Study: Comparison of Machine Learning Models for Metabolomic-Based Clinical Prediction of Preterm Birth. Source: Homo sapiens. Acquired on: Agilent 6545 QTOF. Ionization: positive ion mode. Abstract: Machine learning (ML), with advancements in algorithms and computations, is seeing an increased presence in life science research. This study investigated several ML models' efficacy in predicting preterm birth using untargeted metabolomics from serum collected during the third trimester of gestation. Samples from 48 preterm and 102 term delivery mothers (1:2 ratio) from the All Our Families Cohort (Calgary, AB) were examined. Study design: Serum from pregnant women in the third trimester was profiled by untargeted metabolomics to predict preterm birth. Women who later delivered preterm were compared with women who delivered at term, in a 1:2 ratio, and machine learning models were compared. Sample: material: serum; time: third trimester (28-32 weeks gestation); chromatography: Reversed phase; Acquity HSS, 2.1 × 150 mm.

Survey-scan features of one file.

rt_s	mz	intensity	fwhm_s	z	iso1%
79	357.006	6.7e2	5	-	-
79	159.028	2.6e3	8	-	-
79	235.000	6.7e2	6	-	-
79	176.029	5.8e2	9	-	-
79	175.048	5.5e2	9	-	-
79	337.041	2.4e3	11	-	-
79	162.017	8.2e2	8	-	-
80	244.994	3.0e3	12	-	-
80	261.094	1.2e3	9	-	-
80	126.053	7.4e2	10	-	-
80	124.508	6.2e2	7	-	-
82	184.057	8.7e2	12	-	-
83	157.142	1.1e3	9	-	-
83	262.096	5.8e2	7	-	-
83	112.530	1.8e3	16	-	-
83	154.085	1.0e3	12	-	-
83	191.972	6.0e2	51	-	-
83	94.504	1.1e3	15	-	-
83	215.069	1.1e3	7	-	-
85	269.054	2.4e3	14	-	-
85	176.065	8.4e2	6	-	-
85	94.018	7.7e2	9	-	-
85	174.019	6.2e2	6	-	-
85	81.010	6.0e2	15	-	-
86	217.104	1.6e3	7	-	-
87	85.498	5.6e2	15	-	-
87	188.000	1.3e3	15	-	-
87	158.051	1.1e3	5	-	-
88	86.518	2.4e3	16	-	-
88	379.051	8.0e2	4	-	-
88	219.017	1.5e3	4	-	-
88	223.048	7.9e2	9	-	-
89	276.216	3.5e3	16	1	16
89	117.055	2.3e3	4	-	-
89	107.523	5.9e2	4	-	-
89	224.128	1.2e3	6	-	-
89	311.064	8.0e2	5	-	-
89	133.535	7.4e2	5	-	-
90	199.058	1.6e3	22	-	-
90	240.084	2.1e3	6	-	-
90	211.069	8.8e2	6	-	-
90	66.004	2.0e3	18	-	-
90	249.027	1.0e3	5	-	-
90	225.059	7.5e2	6	-	-
91	162.998	7.6e2	6	-	-
91	143.118	3.7e3	5	1	7
91	186.149	8.6e2	5	-	-
92	215.089	1.3e3	7	-	-
92	228.084	1.3e3	7	-	-
92	276.143	2.5e3	9	1	17
92	196.096	8.0e2	7	-	-
92	240.122	7.4e2	5	-	-
92	171.026	6.1e2	6	-	-
92	137.046	2.2e3	8	-	-
92	213.123	1.9e3	7	-	-
92	316.135	1.6e3	6	-	-
92	250.105	1.3e3	4	-	-
92	176.029	7.3e2	6	-	-
92	152.032	5.4e2	9	-	-
93	291.069	3.8e3	5	1	11
93	269.185	8.5e2	5	-	-
93	327.190	1.9e3	8	1	16
93	191.023	9.4e2	7	-	-
93	327.095	1.0e3	6	-	-
94	154.084	1.9e3	6	-	-
94	229.067	1.5e3	13	-	-
94	280.091	9.0e2	7	-	-
94	163.048	8.0e2	6	-	-
94	366.143	6.1e2	5	-	-
94	189.007	6.0e2	10	-	-
94	393.190	5.3e2	4	-	-
94	365.140	9.5e2	7	-	-
94	354.142	5.3e2	6	-	-
95	176.065	3.3e3	6	-	-
95	128.071	2.7e3	5	-	-
95	109.076	1.1e3	5	-	-
95	312.120	8.9e2	6	-	-
95	217.154	6.5e2	4	-	-
95	232.026	5.4e2	7	-	-
95	262.097	1.8e3	7	-	-
96	98.060	1.5e3	6	-	-
97	190.107	8.3e2	8	-	-
97	138.053	2.2e3	6	-	-
97	260.112	5.3e2	6	-	-
99	164.074	8.8e2	6	-	-
99	181.026	6.1e2	6	-	-
99	230.157	5.4e2	9	-	-
99	286.043	7.8e2	23	-	-
99	147.047	7.4e2	6	-	-
99	81.010	5.7e2	20	-	-
99	246.103	2.2e3	14	-	-
100	251.136	8.0e2	6	-	-
101	186.056	5.5e2	5	-	-
101	150.052	2.8e3	10	-	-
102	152.070	3.0e3	6	-	-
102	174.052	8.3e2	6	-	-
102	203.089	3.9e3	7	-	-
102	247.105	1.0e3	7	-	-
102	137.019	8.1e2	29	-	-
102	153.066	1.9e3	7	-	-
102	88.075	1.3e3	5	-	-
103	141.958	3.7e3	113	-	-
103	72.937	1.4e3	74	-	-
103	136.112	1.4e3	11	-	-
103	225.123	1.3e3	7	-	-
103	182.985	1.0e3	92	-	-
103	204.123	1.0e3	7	-	-
103	102.001	8.3e2	5	-	-
103	246.206	8.0e2	6	-	-
103	203.053	7.8e2	9	-	-
103	88.932	7.0e2	72	-	-
103	146.118	8.2e2	5	-	-
103	200.128	6.2e2	5	-	-
104	96.044	5.6e2	6	-	-
104	168.063	3.4e3	7	-	-
105	165.063	6.8e2	6	-	-
105	323.064	6.4e2	6	-	-
105	113.963	3.6e3	120	-	-
105	284.111	5.4e2	19	-	-
105	289.089	3.6e3	4	1	13
105	175.060	2.0e3	6	-	-
105	162.036	1.5e3	6	-	-
105	198.148	1.3e3	4	-	-
105	166.047	5.3e2	9	-	-
106	213.073	3.4e3	8	1	11
106	237.035	1.2e3	7	-	-
106	253.068	5.3e2	5	-	-
106	190.045	5.5e2	12	-	-
107	131.002	2.8e3	12	-	-
107	133.052	8.6e2	6	-	-
107	97.991	7.2e2	6	-	-
107	361.077	7.0e2	4	-	-
107	197.079	7.0e2	5	-	-
107	124.991	2.6e3	5	-	-
107	179.079	6.8e2	9	-	-
107	156.071	5.4e2	6	-	-
107	193.997	2.1e3	54	-	-
107	115.076	1.2e3	6	-	-
107	132.044	9.6e2	5	-	-
107	109.023	8.9e2	4	-	-
107	327.095	8.5e2	7	-	-
107	184.028	6.9e2	5	-	-
107	166.018	6.7e2	6	-	-
107	69.033	6.4e2	6	-	-
107	275.047	5.7e2	5	-	-
107	188.128	5.6e2	11	-	-
107	281.053	5.2e2	7	-	-
108	56.965	5.7e2	9	-	-
109	303.035	6.6e2	10	-	-
109	155.050	6.3e2	7	-	-
110	201.074	1.7e3	14	-	-
110	293.090	6.4e2	7	-	-
110	189.052	5.6e2	8	-	-
111	141.049	8.9e2	5	-	-
111	252.038	5.2e2	7	-	-
111	95.026	2.4e3	6	-	-
112	151.096	1.9e3	7	-	-
112	107.966	5.4e2	69	-	-
112	125.068	1.3e3	6	-	-
112	255.084	1.7e3	8	-	-
112	103.087	1.1e3	5	-	-
114	187.057	1.5e3	7	-	-
114	116.017	8.8e2	7	-	-
114	217.099	5.4e2	13	-	-
114	157.047	8.7e2	7	-	-
115	210.074	1.7e3	6	-	-
115	275.109	8.6e2	7	-	-
115	259.078	7.9e2	10	-	-
115	97.969	7.3e2	92	-	-
115	293.146	1.6e3	7	-	-
116	171.020	2.2e3	7	-	-
116	196.095	1.7e3	6	-	-
116	269.185	1.1e3	8	-	-
116	269.112	6.1e2	7	-	-
116	223.105	1.6e3	7	-	-
116	100.076	1.2e3	11	-	-
116	189.124	7.8e2	6	-	-
117	90.091	1.0e3	9	-	-
118	147.003	3.1e3	9	-	-
118	93.010	9.9e2	7	-	-
118	139.535	5.6e2	8	-	-
118	231.084	2.6e3	8	-	-
118	359.067	8.1e2	5	-	-
118	189.013	4.0e3	8	-	-
118	204.123	1.6e3	7	-	-
118	181.058	1.0e3	7	-	-
118	184.094	7.2e2	9	-	-
118	219.017	5.7e2	8	-	-
119	113.523	2.9e3	7	-	-
119	277.058	1.7e3	8	-	-
119	166.039	1.5e3	5	-	-
119	141.072	1.2e3	10	-	-
119	151.036	5.4e2	7	-	-
119	138.053	5.4e2	6	-	-
119	217.038	1.2e3	8	-	-
119	242.011	5.5e2	6	-	-
119	231.017	1.1e3	7	-	-
120	145.034	9.1e2	9	-	-
120	182.079	7.7e2	8	-	-
120	273.094	7.0e2	11	-	-
